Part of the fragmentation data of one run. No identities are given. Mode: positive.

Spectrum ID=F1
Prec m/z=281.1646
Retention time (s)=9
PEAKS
57.071 = 1
98.973 = 1
121.027 = 3
122.032 = 3
123.032 = 2
149.022 = 55
150.025 = 84
151.027 = 100
160.999 = 1
197.099 = 1
205.083 = 4
206.088 = 8
207.091 = 17
281.164 = 33

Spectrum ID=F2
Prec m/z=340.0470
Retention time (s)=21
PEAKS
71.038 = 11
73.035 = 5
88.064 = 11
90.061 = 6
105.089 = 3
107.086 = 1
124.040 = 2
126.036 = 2
141.066 = 1
143.063 = 2
177.042 = 36
179.039 = 100
181.036 = 34
194.072 = 2
196.065 = 5
198.063 = 2
232.042 = 8
234.039 = 6
285.047 = 9
287.043 = 17
338.048 = 3
340.045 = 7

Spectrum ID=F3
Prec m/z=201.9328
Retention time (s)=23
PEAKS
104.109 = 2
124.018 = 1
136.942 = 1
142.004 = 3
142.991 = 15
167.106 = 10
185.115 = 1
185.124 = 2
201.931 = 100

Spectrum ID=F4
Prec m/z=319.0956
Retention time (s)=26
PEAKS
94.930 = 2
122.924 = 5
136.939 = 71
138.938 = 100
218.943 = 28
220.900 = 7
220.941 = 52
234.917 = 10
236.915 = 34
274.908 = 4
319.096 = 81

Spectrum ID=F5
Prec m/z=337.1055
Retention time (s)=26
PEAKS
94.930 = 1
96.927 = 1
136.939 = 11
138.938 = 38
140.936 = 11
172.910 = 1
176.872 = 1
178.875 = 2
194.903 = 1
234.916 = 1
236.915 = 25
238.914 = 30
277.062 = 1
292.882 = 2
337.105 = 100

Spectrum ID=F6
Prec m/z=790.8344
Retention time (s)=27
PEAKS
136.941 = 7
218.943 = 11
234.917 = 19
292.866 = 2
300.948 = 5
308.853 = 1
316.919 = 42
332.893 = 30
334.895 = 1
341.310 = 2
352.279 = 1
398.922 = 8
414.897 = 30
430.870 = 3
496.899 = 33
497.023 = 1
512.874 = 38
528.846 = 2
528.866 = 2
594.795 = 2
594.876 = 55
605.549 = 93
610.777 = 2
610.853 = 52
626.827 = 5
692.823 = 3
692.862 = 23
693.024 = 2
708.823 = 1
712.746 = 2
730.702 = 2
730.741 = 1
730.801 = 2
730.876 = 2
731.003 = 2
790.829 = 100

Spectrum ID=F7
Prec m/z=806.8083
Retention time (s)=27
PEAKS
136.939 = 4
176.874 = 2
218.941 = 4
234.918 = 22
294.867 = 1
308.851 = 1
316.919 = 20
316.955 = 1
332.894 = 41
346.931 = 1
356.858 = 1
414.897 = 19
430.861 = 6
430.918 = 1
498.931 = 1
512.772 = 1
512.802 = 3
512.875 = 37
528.849 = 22
610.749 = 2
610.775 = 2
610.852 = 58
626.828 = 24
648.880 = 1
708.711 = 2
708.739 = 1
708.810 = 7
708.837 = 12
708.896 = 1
746.622 = 1
746.683 = 2
746.802 = 2
746.919 = 2
746.954 = 2
776.809 = 2
806.802 = 100

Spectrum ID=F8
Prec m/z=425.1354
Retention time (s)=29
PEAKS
423.787 = 9
425.136 = 100

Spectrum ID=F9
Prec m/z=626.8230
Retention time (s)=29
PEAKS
136.936 = 26
136.980 = 5
160.898 = 15
166.947 = 4
176.871 = 16
180.962 = 5
234.916 = 57
294.927 = 6
332.892 = 100
362.961 = 7
370.848 = 4
378.890 = 4
401.040 = 28
425.143 = 49
430.857 = 5
430.871 = 7
430.895 = 12
453.179 = 5
468.855 = 10
484.784 = 8
522.910 = 5
522.958 = 5
528.762 = 11
528.846 = 57
528.872 = 22
528.917 = 11
566.953 = 12
566.975 = 14
567.020 = 25
567.065 = 11
608.771 = 9
626.831 = 36

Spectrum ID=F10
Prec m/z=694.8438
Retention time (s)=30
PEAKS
136.941 = 12
176.869 = 17
234.915 = 34
309.100 = 6
316.917 = 9
318.916 = 6
332.897 = 26
341.022 = 17
356.868 = 7
425.138 = 100
426.130 = 12
427.134 = 12
438.844 = 11
438.973 = 36
438.992 = 19
453.168 = 62
454.168 = 7
498.858 = 8
498.892 = 8
498.990 = 12
536.834 = 19
536.848 = 8
536.964 = 32
537.147 = 6
572.740 = 8
579.529 = 27
596.848 = 17
634.782 = 7
634.806 = 32
634.838 = 11
634.919 = 21
634.950 = 56
694.852 = 7

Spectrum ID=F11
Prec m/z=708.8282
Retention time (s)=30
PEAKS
136.935 = 4
176.876 = 4
234.914 = 6
316.912 = 7
317.059 = 3
323.138 = 3
332.901 = 6
370.840 = 3
414.892 = 3
425.123 = 4
425.141 = 25
426.119 = 3
426.150 = 8
427.121 = 4
428.130 = 4
429.250 = 3
453.130 = 3
453.167 = 100
454.178 = 10
455.148 = 3
483.040 = 6
512.873 = 6
512.901 = 4
520.971 = 3
605.023 = 3
610.844 = 5
646.792 = 9
648.733 = 3
648.789 = 5
648.868 = 5
648.922 = 4
648.936 = 5
649.012 = 20
649.119 = 3
708.818 = 6

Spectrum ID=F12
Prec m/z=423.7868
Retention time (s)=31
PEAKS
151.945 = 10
176.870 = 54
239.156 = 25
266.154 = 13
340.152 = 30
341.131 = 100
342.114 = 45
364.070 = 31
388.314 = 48

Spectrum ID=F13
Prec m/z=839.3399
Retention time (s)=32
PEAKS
425.135 = 56
451.726 = 1
453.166 = 100
839.339 = 13

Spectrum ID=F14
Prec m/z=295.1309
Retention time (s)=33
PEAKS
67.054 = 4
81.072 = 4
93.072 = 3
95.085 = 5
97.024 = 4
105.071 = 17
109.100 = 6
112.893 = 4
114.891 = 3
119.082 = 4
121.101 = 5
133.064 = 71
136.938 = 10
137.138 = 4
147.114 = 3
149.018 = 5
151.109 = 3
161.094 = 9
161.131 = 4
162.093 = 9
165.129 = 6
175.154 = 3
193.127 = 4
193.907 = 3
194.094 = 4
204.109 = 10
231.215 = 8
241.191 = 4
249.217 = 20
259.091 = 3
259.186 = 7
259.198 = 3
259.220 = 4
277.109 = 5
277.186 = 10
277.214 = 100

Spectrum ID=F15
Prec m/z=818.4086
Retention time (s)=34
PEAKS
105.070 = 1
119.085 = 10
135.079 = 2
267.121 = 2
281.137 = 6
295.118 = 1
387.180 = 30
397.200 = 2
404.207 = 21
415.211 = 100
432.237 = 58
633.578 = 1
818.411 = 35

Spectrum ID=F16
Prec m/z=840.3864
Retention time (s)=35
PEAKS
425.136 = 29
426.140 = 26
453.167 = 95
454.172 = 100

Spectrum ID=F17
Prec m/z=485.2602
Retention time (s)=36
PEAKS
71.062 = 36
90.063 = 1
119.082 = 2
133.089 = 1
185.009 = 2
185.024 = 1
245.048 = 1
263.054 = 1
283.172 = 1
283.194 = 2
284.175 = 7
425.103 = 1
425.134 = 7
427.123 = 1
450.362 = 2
468.362 = 5
485.263 = 100

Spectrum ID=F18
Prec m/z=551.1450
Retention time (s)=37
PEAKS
137.069 = 2
453.166 = 100
491.129 = 2
551.138 = 17

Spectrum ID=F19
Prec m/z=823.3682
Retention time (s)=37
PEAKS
409.162 = 23
437.194 = 100
453.169 = 4
823.368 = 42

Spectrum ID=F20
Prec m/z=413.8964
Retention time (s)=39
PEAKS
83.054 = 11
88.110 = 4
119.086 = 63
133.063 = 55
134.068 = 10
135.076 = 5
171.127 = 16
177.116 = 6
263.129 = 53
267.123 = 27
280.122 = 28
355.186 = 32
396.267 = 8
397.212 = 38
397.238 = 17
397.264 = 100

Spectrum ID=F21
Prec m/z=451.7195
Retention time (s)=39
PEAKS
133.065 = 13
183.042 = 38
228.999 = 47
239.159 = 4
299.131 = 20
434.154 = 18
435.180 = 100

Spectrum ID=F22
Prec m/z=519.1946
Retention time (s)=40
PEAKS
104.108 = 2
416.216 = 2
437.192 = 100
453.174 = 2
459.180 = 3
478.133 = 2
502.294 = 1
519.195 = 19

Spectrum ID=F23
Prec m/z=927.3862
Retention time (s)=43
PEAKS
437.190 = 1
453.164 = 14
454.172 = 1
455.170 = 3
512.125 = 2
513.121 = 6
513.180 = 100
867.361 = 31
927.381 = 79

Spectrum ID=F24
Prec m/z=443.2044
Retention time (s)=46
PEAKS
59.064 = 5
91.052 = 2
119.086 = 67
120.086 = 2
133.065 = 4
133.070 = 1
135.081 = 4
147.115 = 7
175.056 = 1
398.215 = 5
425.257 = 5
426.312 = 3
434.316 = 1
443.209 = 100

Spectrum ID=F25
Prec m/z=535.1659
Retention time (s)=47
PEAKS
437.193 = 9
453.167 = 100
475.146 = 12
535.167 = 30

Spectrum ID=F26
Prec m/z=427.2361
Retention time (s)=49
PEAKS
59.062 = 21
101.114 = 1
133.086 = 1
283.171 = 1
284.171 = 1
293.183 = 1
367.199 = 4
409.307 = 1
410.315 = 3
427.237 = 100

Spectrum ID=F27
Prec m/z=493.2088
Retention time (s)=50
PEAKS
117.010 = 1
147.023 = 1
165.033 = 3
175.014 = 4
181.024 = 1
231.068 = 2
275.063 = 1
275.076 = 1
313.115 = 2
321.029 = 3
331.132 = 24
339.032 = 1
339.047 = 1
359.052 = 1
369.190 = 2
377.090 = 11
387.189 = 7
387.208 = 3
395.099 = 26
433.150 = 14
437.151 = 3
448.186 = 1
448.224 = 2
451.165 = 81
493.210 = 100

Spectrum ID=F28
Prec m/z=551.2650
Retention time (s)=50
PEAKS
59.062 = 5
136.941 = 2
137.068 = 2
357.054 = 1
437.189 = 1
438.203 = 1
447.133 = 1
451.744 = 1
453.168 = 57
491.123 = 24
513.119 = 1
513.179 = 1
533.341 = 1
551.263 = 100

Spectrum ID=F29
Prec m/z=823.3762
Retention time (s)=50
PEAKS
408.183 = 2
408.253 = 2
409.171 = 29
409.255 = 2
437.193 = 100
438.196 = 3
439.204 = 2
453.166 = 6
454.170 = 3
455.169 = 7
823.380 = 68

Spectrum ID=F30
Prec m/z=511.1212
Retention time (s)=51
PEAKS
96.923 = 5
97.077 = 6
117.008 = 1
143.155 = 2
165.031 = 1
175.015 = 3
176.016 = 1
322.037 = 1
331.128 = 7
332.131 = 14
339.037 = 1
340.045 = 3
370.189 = 2
377.092 = 5
378.086 = 7
387.197 = 2
388.195 = 11
395.097 = 11
395.131 = 2
396.107 = 15
433.151 = 3
433.169 = 2
434.155 = 12
437.194 = 13
438.160 = 2
451.163 = 28
451.207 = 2
452.167 = 64
453.169 = 29
476.237 = 1
493.196 = 3
493.227 = 4
494.215 = 100
511.124 = 29

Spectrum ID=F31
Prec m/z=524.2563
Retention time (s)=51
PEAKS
175.016 = 1
331.130 = 10
339.042 = 1
377.095 = 5
387.192 = 8
395.101 = 17
433.153 = 7
451.164 = 100
507.230 = 8
524.256 = 24

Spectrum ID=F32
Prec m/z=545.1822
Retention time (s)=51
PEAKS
59.062 = 1
88.112 = 2
425.168 = 3
485.187 = 1
489.119 = 91
490.114 = 1
545.181 = 100

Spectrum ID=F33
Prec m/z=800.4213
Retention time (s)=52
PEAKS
119.086 = 10
133.066 = 1
135.078 = 2
201.129 = 1
281.134 = 5
295.115 = 1
313.115 = 7
313.135 = 2
351.198 = 2
369.181 = 47
386.211 = 33
397.200 = 2
414.236 = 2
415.212 = 100
416.237 = 1
432.239 = 35
449.155 = 1
453.149 = 1
740.129 = 1
783.392 = 1
800.411 = 36

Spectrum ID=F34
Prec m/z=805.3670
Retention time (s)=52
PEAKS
391.176 = 11
421.216 = 1
437.193 = 100
805.369 = 49

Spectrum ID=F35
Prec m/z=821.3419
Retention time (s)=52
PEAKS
407.136 = 4
407.182 = 70
437.194 = 100
453.167 = 46

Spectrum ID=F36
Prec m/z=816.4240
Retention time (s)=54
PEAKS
119.086 = 8
133.065 = 8
135.080 = 2
184.075 = 2
235.135 = 2
251.127 = 44
263.131 = 2
281.140 = 6
385.201 = 40
397.197 = 2
402.228 = 35
415.211 = 100
419.183 = 5
420.179 = 1
420.193 = 3
420.309 = 2
432.236 = 37
439.228 = 1
439.259 = 2
454.174 = 1
457.269 = 1
474.291 = 4
631.553 = 7
631.580 = 3
662.625 = 2
754.133 = 3
816.433 = 46

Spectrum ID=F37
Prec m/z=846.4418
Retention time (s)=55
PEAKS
119.086 = 7
135.080 = 2
281.138 = 7
295.116 = 1
397.200 = 2
415.212 = 100
432.238 = 35
661.611 = 7
846.442 = 24

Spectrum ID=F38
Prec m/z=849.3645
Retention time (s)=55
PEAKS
415.211 = 3
416.213 = 3
417.216 = 3
418.222 = 2
433.239 = 2
434.238 = 1
435.159 = 100
437.194 = 25
453.166 = 17

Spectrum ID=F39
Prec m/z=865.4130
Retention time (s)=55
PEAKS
415.219 = 2
416.223 = 2
423.177 = 1
432.242 = 1
433.178 = 7
433.248 = 1
434.181 = 6
437.192 = 60
438.201 = 1
450.184 = 1
450.205 = 2
450.251 = 1
451.151 = 36
451.211 = 93
453.167 = 69
460.271 = 2
465.225 = 1
467.175 = 6
469.189 = 4
479.242 = 1
481.194 = 5
481.214 = 2
481.244 = 2
495.215 = 5
495.245 = 1
523.276 = 1
803.205 = 1
803.326 = 3
865.405 = 100

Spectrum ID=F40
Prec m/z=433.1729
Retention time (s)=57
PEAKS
69.035 = 1
107.085 = 3
108.089 = 1
119.085 = 36
120.088 = 18
129.055 = 1
133.065 = 9
134.067 = 4
135.080 = 14
136.083 = 9
147.065 = 1
281.139 = 10
282.142 = 17
296.119 = 1
398.204 = 3
414.895 = 1
415.214 = 6
416.215 = 100
433.176 = 6

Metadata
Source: Mus musculus
Sample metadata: treatment: high-fat diet, diet reversed to control; time: 24 weeks of age; strain: C57BL/6; material: sciatic nerve
Data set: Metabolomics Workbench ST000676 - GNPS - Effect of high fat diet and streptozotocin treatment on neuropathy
